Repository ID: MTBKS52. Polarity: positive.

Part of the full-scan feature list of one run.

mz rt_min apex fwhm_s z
588.558 16.18 2.5e1 6 -
113.015 16.18 2.3e1 12 -
526.525 16.19 2.9e1 4 -
674.655 16.19 2.6e1 4 1
182.194 16.19 2.5e1 5 -
686.652 16.19 1.5e1 5 -
742.722 16.19 1.0e1 5 -
632.606 16.19 3.2e1 11 -
103.960 16.19 2.2e1 3 -
534.500 16.19 2.0e1 10 -
605.581 16.20 2.1e1 5 -
102.092 16.20 1.7e1 7 -
525.514 16.20 1.4e1 9 -
624.648 16.21 2.8e1 7 -
612.625 16.21 1.6e1 5 -
636.638 16.22 3.4e1 4 -
607.594 16.22 3.0e1 4 -
600.544 16.22 2.4e1 7 -
570.591 16.22 1.6e1 4 -
170.098 16.22 1.1e1 5 -
384.343 16.22 9.1e0 4 -
510.501 16.23 3.0e1 7 -
141.985 16.23 2.6e1 4 -
217.105 16.23 1.9e1 9 -
537.517 16.23 1.8e1 5 -
656.615 16.23 1.6e1 5 -
165.995 16.23 1.5e1 5 -
613.547 16.23 1.4e1 9 -
136.025 16.23 1.4e1 4 -
639.695 16.23 1.2e1 9 -
577.543 16.24 2.1e1 4 -
520.477 16.24 1.9e1 4 -
678.698 16.24 1.8e1 5 -
572.535 16.24 1.3e1 5 -
656.225 16.24 3.3e1 2 -
644.606 16.24 2.4e1 12 -
589.539 16.24 2.4e1 6 -
611.623 16.24 1.4e1 4 -
644.215 16.25 3.0e1 3 -
524.522 16.25 2.8e1 4 -
561.517 16.25 1.7e1 4 -
672.637 16.25 1.6e1 6 -
604.590 16.26 3.3e1 8 -
621.616 16.26 1.7e1 3 -
157.088 16.26 1.0e1 5 -
609.602 16.27 2.0e1 4 -
523.495 16.27 1.8e1 5 -
391.282 16.27 1.4e1 6 -
443.336 16.27 1.3e1 9 -
717.712 16.27 1.1e1 5 -
639.174 16.27 8.1e0 7 -
634.631 16.28 3.5e1 7 -
111.521 16.28 2.8e1 9 -
551.537 16.28 2.3e1 5 -
245.879 16.28 1.5e1 6 -
629.568 16.29 1.7e1 4 -
544.473 16.29 1.2e1 2 -
545.473 16.29 1.1e1 3 -
100.957 16.29 4.1e0 4 -
662.658 16.30 2.7e1 6 -
602.566 16.30 2.1e1 5 -
601.565 16.30 1.7e1 3 -
136.020 16.30 1.5e1 8 -
730.710 16.30 1.1e1 4 -
562.529 16.30 3.3e1 10 -
595.600 16.30 2.3e1 5 -
542.572 16.30 1.7e1 4 -
105.959 16.30 1.4e1 8 -
536.522 16.31 3.0e1 7 -
636.645 16.31 3.0e1 6 -
576.555 16.31 2.9e1 5 -
668.625 16.31 1.3e1 7 -
441.327 16.31 9.1e0 5 -
636.633 16.32 3.5e1 5 1
676.680 16.32 2.1e1 4 -
537.509 16.32 1.6e1 2 -
677.668 16.32 1.3e1 8 -
102.088 16.33 1.9e1 3 -
149.943 16.33 8.1e0 4 -
758.717 16.33 8.1e0 3 -
568.587 16.34 3.0e1 4 -
103.957 16.34 2.3e1 11 -
693.597 16.34 7.1e0 4 -
648.647 16.35 3.2e1 6 -
609.614 16.35 2.4e1 3 -
567.567 16.35 2.3e1 8 -
182.970 16.35 2.1e1 4 -
927.265 16.35 1.7e1 8 -
170.098 16.35 1.3e1 3 -
630.592 16.35 2.6e1 3 -
588.557 16.35 2.6e1 3 -
660.629 16.35 2.0e1 4 -
583.622 16.35 1.2e1 5 -
136.026 16.36 1.4e1 6 -
587.518 16.36 1.2e1 3 -
663.468 16.36 8.1e0 3 -
650.653 16.37 2.6e1 3 -
662.647 16.37 2.3e1 4 -
512.505 16.37 2.1e1 5 -
129.992 16.37 9.1e0 3 -
359.234 16.37 9.1e0 4 -
724.686 16.37 5.1e0 4 -
524.519 16.38 2.7e1 4 -
603.561 16.38 2.2e1 5 -
533.483 16.38 1.6e1 7 -
492.465 16.38 1.0e1 3 -
142.095 16.38 6.1e0 2 -
552.547 16.39 3.3e1 6 -
579.549 16.39 2.9e1 8 -
575.525 16.39 1.6e1 6 -
525.515 16.39 1.5e1 4 -
145.956 16.39 1.3e1 4 -
648.655 16.40 2.4e1 6 -
638.226 16.40 1.9e1 2 -
561.517 16.40 1.8e1 4 -
496.506 16.40 1.3e1 5 -
565.543 16.41 3.1e1 8 -
523.503 16.41 1.5e1 5 -
600.551 16.41 1.4e1 10 -
536.517 16.41 2.3e1 5 -
625.203 16.41 2.3e1 8 -
619.597 16.41 2.0e1 7 -
498.489 16.41 1.2e1 4 -
613.550 16.41 1.2e1 5 -
624.216 16.42 3.0e1 4 -
570.485 16.42 1.4e1 7 -
443.341 16.42 1.3e1 6 -
100.016 16.42 9.1e0 6 -
236.171 16.42 8.1e0 4 -
616.579 16.43 2.6e1 5 -
540.553 16.43 2.3e1 10 -
617.580 16.43 2.1e1 8 -
170.097 16.43 1.8e1 4 -
558.486 16.43 1.7e1 5 -
506.464 16.43 1.4e1 5 -
564.561 16.44 3.0e1 5 -
626.197 16.44 1.8e1 6 -
614.181 16.44 1.1e1 8 -
593.578 16.45 2.8e1 6 -
182.963 16.45 2.0e1 4 -
413.273 16.45 1.9e1 5 -
660.635 16.46 2.0e1 5 -
561.530 16.46 1.6e1 7 -
672.642 16.46 1.5e1 6 -
559.513 16.46 1.1e1 5 -
143.959 16.46 2.4e1 8 -
676.691 16.46 2.0e1 10 -
692.690 16.46 1.9e1 4 -
136.021 16.46 1.6e1 4 -
105.960 16.46 1.5e1 6 -
557.478 16.46 8.1e0 6 -
610.628 16.47 2.9e1 9 -
581.582 16.47 2.7e1 9 -
273.170 16.47 2.6e1 6 -
646.621 16.47 2.6e1 6 -
539.536 16.47 1.7e1 6 -
744.597 16.47 1.4e1 6 -
653.691 16.47 8.0e0 4 -
243.889 16.48 2.6e1 3 -
603.580 16.48 1.8e1 5 -
452.388 16.48 9.7e0 5 -
556.464 16.48 7.8e0 5 -
636.624 16.49 3.2e1 5 -
595.602 16.49 2.2e1 8 -
547.492 16.49 1.7e1 4 -
623.624 16.49 1.6e1 5 -
215.126 16.49 1.5e1 12 -
527.538 16.49 1.2e1 4 -
145.967 16.49 1.2e1 6 -
639.201 16.49 9.1e0 4 -
550.532 16.50 3.2e1 6 -
624.205 16.50 2.2e1 7 -
649.633 16.50 2.0e1 5 -
662.660 16.50 1.7e1 6 -
170.097 16.50 1.3e1 4 -
149.937 16.50 1.0e1 4 -
399.308 16.52 1.7e1 9 -
548.520 16.52 2.0e1 4 -
391.286 16.52 1.7e1 4 -
601.560 16.52 1.5e1 4 -
284.907 16.52 1.3e1 4 -
650.653 16.53 3.2e1 4 -
103.957 16.53 2.9e1 13 -
534.500 16.53 2.6e1 6 -
522.514 16.53 1.6e1 3 -
105.956 16.53 1.4e1 3 -
141.960 16.53 1.2e1 4 -
566.555 16.54 3.1e1 6 -
141.985 16.54 2.0e1 6 -
215.115 16.54 1.2e1 5 -
188.964 16.54 6.1e0 5 -
588.542 16.55 2.1e1 8 -
587.520 16.55 1.5e1 4 -
546.505 16.55 1.4e1 6 -
157.085 16.55 1.0e1 6 -
112.090 16.55 9.1e0 3 -
712.627 16.55 7.1e0 5 -
538.523 16.56 2.9e1 6 -
186.983 16.56 1.2e1 4 -
468.448 16.56 8.1e0 3 -
406.340 16.57 2.6e1 3 -
644.609 16.57 2.4e1 10 -
649.658 16.57 1.9e1 4 -
547.503 16.57 1.7e1 4 -
560.533 16.57 1.7e1 5 -
647.640 16.57 1.4e1 4 -
136.022 16.57 1.2e1 5 -
728.708 16.57 8.2e0 6 -
149.931 16.57 8.8e0 5 -
568.568 16.58 3.1e1 3 -
609.602 16.58 2.3e1 5 -
554.569 16.58 2.2e1 4 -
182.964 16.58 1.5e1 5 -
684.630 16.58 1.3e1 4 -
514.549 16.58 7.1e0 4 -
582.603 16.59 3.4e1 4 -
616.573 16.59 2.4e1 8 -
601.545 16.59 1.9e1 5 -
671.629 16.59 8.1e0 4 -
646.623 16.60 2.1e1 5 -
512.527 16.60 1.9e1 5 -
539.525 16.60 1.7e1 4 -
102.089 16.60 1.5e1 3 -
112.112 16.60 7.5e0 4 -
507.487 16.60 6.1e0 5 -
574.528 16.61 2.6e1 5 -
494.450 16.61 1.1e1 5 -
491.432 16.61 6.4e0 3 -
593.580 16.62 3.2e1 5 -
636.649 16.62 3.2e1 3 -
640.604 16.62 1.6e1 5 -
657.606 16.62 1.1e1 5 -
301.146 16.62 1.0e1 5 -
632.608 16.63 3.2e1 9 -
690.678 16.63 1.5e1 7 -
552.543 16.63 3.4e1 6 -
548.524 16.63 2.0e1 9 -
595.605 16.63 1.9e1 5 -
536.525 16.63 1.8e1 5 -
113.019 16.63 7.0e0 5 -
273.174 16.64 3.4e1 5 -
579.571 16.64 2.2e1 4 -
637.658 16.64 1.3e1 3 -
185.112 16.64 9.1e0 4 -
532.224 16.65 6.0e0 3 -
482.456 16.66 1.5e1 4 -
229.143 16.66 1.1e1 9 -
630.595 16.68 2.3e1 4 -
539.538 16.68 1.7e1 6 -
641.573 16.68 1.3e1 5 -
100.512 16.68 1.0e1 8 -
728.712 16.68 6.1e0 4 -
182.193 16.68 3.2e1 19 -
273.169 16.68 3.1e1 8 -
550.545 16.68 2.4e1 4 -
510.493 16.68 1.5e1 4 -
537.521 16.68 1.4e1 3 -
571.475 16.68 1.0e1 5 -
622.636 16.69 3.0e1 4 -
563.536 16.69 2.1e1 10 -
591.571 16.69 2.1e1 3 -
601.547 16.69 2.0e1 7 -
744.718 16.69 1.0e1 6 -
184.995 16.70 1.7e1 5 -
722.701 16.70 9.1e0 4 -
659.639 16.70 8.1e0 4 -
590.564 16.71 3.1e1 8 -
567.567 16.71 2.6e1 10 -
532.480 16.71 1.5e1 5 -
605.573 16.72 2.5e1 5 -
217.102 16.72 2.1e1 2 -
660.649 16.72 1.8e1 5 -
614.509 16.72 1.7e1 5 -
663.451 16.72 1.3e1 5 -
124.086 16.72 1.2e1 11 -
716.712 16.72 1.0e1 3 -
700.661 16.72 9.1e0 4 -
624.638 16.73 2.7e1 7 -
579.551 16.73 2.3e1 4 -
576.560 16.73 2.2e1 5 -
443.337 16.73 1.7e1 6 -
136.026 16.73 1.4e1 7 -
701.691 16.73 8.2e0 5 -
568.588 16.74 2.6e1 13 -
574.539 16.74 2.2e1 6 -
617.575 16.74 2.1e1 11 -
103.957 16.74 2.0e1 3 -
415.282 16.74 1.8e1 5 -
573.535 16.74 1.3e1 4 -
509.465 16.74 1.0e1 5 -
315.185 16.74 9.1e0 5 -
112.015 16.74 1.8e1 6 -
588.537 16.74 1.7e1 3 -
479.439 16.74 6.1e0 4 -
618.596 16.75 2.7e1 10 -
229.148 16.75 1.2e1 4 -
626.669 16.75 1.0e1 3 -
582.592 16.76 3.2e1 4 -
513.512 16.76 9.1e0 4 -
554.552 16.77 2.4e1 5 -
217.108 16.77 2.3e1 8 -
672.635 16.77 2.1e1 5 -
561.517 16.77 1.8e1 6 -
555.525 16.77 1.1e1 4 -
100.508 16.77 7.1e0 4 -
158.967 16.77 7.1e0 3 -
539.166 16.78 2.6e1 6 -
678.674 16.78 2.1e1 4 -
540.562 16.78 2.1e1 6 -
406.326 16.78 1.9e1 7 -
658.627 16.78 1.9e1 5 -
664.667 16.78 1.6e1 5 -
619.602 16.79 1.9e1 13 -
658.638 16.79 1.8e1 4 -
111.518 16.79 5.1e0 4 -
620.623 16.79 3.4e1 8 -
578.557 16.79 3.0e1 5 -
265.960 16.79 1.7e1 6 -
630.605 16.80 2.0e1 6 -
157.087 16.80 1.6e1 6 -
657.590 16.80 1.0e1 6 -
243.880 16.80 6.1e0 3 -
185.123 16.80 5.1e0 4 -
550.188 16.81 3.4e1 6 3
414.279 16.81 3.2e1 6 -
644.611 16.81 2.2e1 5 -
589.548 16.81 2.2e1 4 -
716.684 16.81 1.9e1 4 -
704.696 16.81 1.6e1 6 -
129.990 16.81 1.4e1 7 -
686.675 16.81 1.2e1 4 -
105.955 16.81 1.1e1 7 -
636.633 16.82 3.2e1 4 -
562.527 16.82 2.7e1 11 -
510.506 16.82 2.1e1 7 -
708.708 16.82 1.4e1 4 -
606.589 16.83 3.5e1 5 -
670.633 16.84 1.4e1 6 -
542.555 16.84 1.3e1 3 -
112.089 16.84 1.1e1 5 -
473.377 16.84 7.1e0 3 -
632.614 16.85 2.9e1 14 -
111.022 16.85 1.9e1 4 -
526.424 16.85 1.6e1 4 -
643.610 16.85 1.3e1 10 -
111.018 16.85 2.4e1 13 -
588.546 16.85 2.0e1 3 -
581.591 16.85 1.9e1 3 -
532.505 16.85 1.8e1 2 -
512.516 16.85 1.8e1 5 -
611.516 16.85 1.6e1 6 -
700.691 16.85 1.1e1 5 -
517.464 16.85 4.1e0 5 -
359.243 16.86 1.4e1 5 -
112.021 16.86 1.0e1 5 -
536.515 16.88 2.4e1 9 -
645.609 16.88 1.4e1 4 -
527.525 16.88 1.2e1 6 -
158.965 16.88 1.0e1 3 -
568.580 16.89 2.9e1 5 -
563.533 16.89 1.5e1 8 -
688.685 16.89 1.2e1 5 -
675.660 16.89 1.2e1 3 -
583.486 16.89 1.0e1 7 -
545.485 16.89 9.5e0 4 -
567.557 16.90 1.9e1 8 -
633.617 16.90 1.7e1 4 -
537.510 16.90 1.4e1 4 -
646.616 16.90 2.8e1 10 -
642.605 16.90 2.3e1 5 -
399.307 16.90 1.9e1 11 -
112.018 16.90 1.7e1 2 -
556.573 16.90 1.1e1 4 -
494.461 16.91 1.1e1 8 -
157.082 16.91 1.0e1 3 -
105.955 16.91 9.1e0 3 -
610.170 16.91 5.1e0 4 -
551.522 16.92 1.8e1 6 -
633.598 16.92 1.7e1 4 -
583.610 16.92 1.6e1 5 -
644.602 16.93 2.5e1 6 -
630.588 16.93 2.4e1 4 -
589.554 16.93 2.0e1 6 -
609.622 16.93 1.5e1 3 -
594.593 16.94 3.3e1 6 -
678.684 16.94 2.2e1 3 -
487.366 16.94 2.2e1 4 -
534.500 16.94 1.9e1 9 -
546.497 16.94 1.3e1 6 -
273.172 16.95 3.4e1 8 -
591.563 16.95 1.9e1 11 -
592.584 16.96 3.2e1 7 -
564.556 16.96 2.8e1 3 -
618.602 16.96 2.9e1 5 -
579.550 16.96 1.8e1 3 -
157.085 16.96 1.0e1 3 -
580.585 16.98 3.4e1 5 -
303.310 16.98 2.4e1 4 -
619.598 16.98 2.3e1 5 -
742.704 16.98 1.1e1 3 -
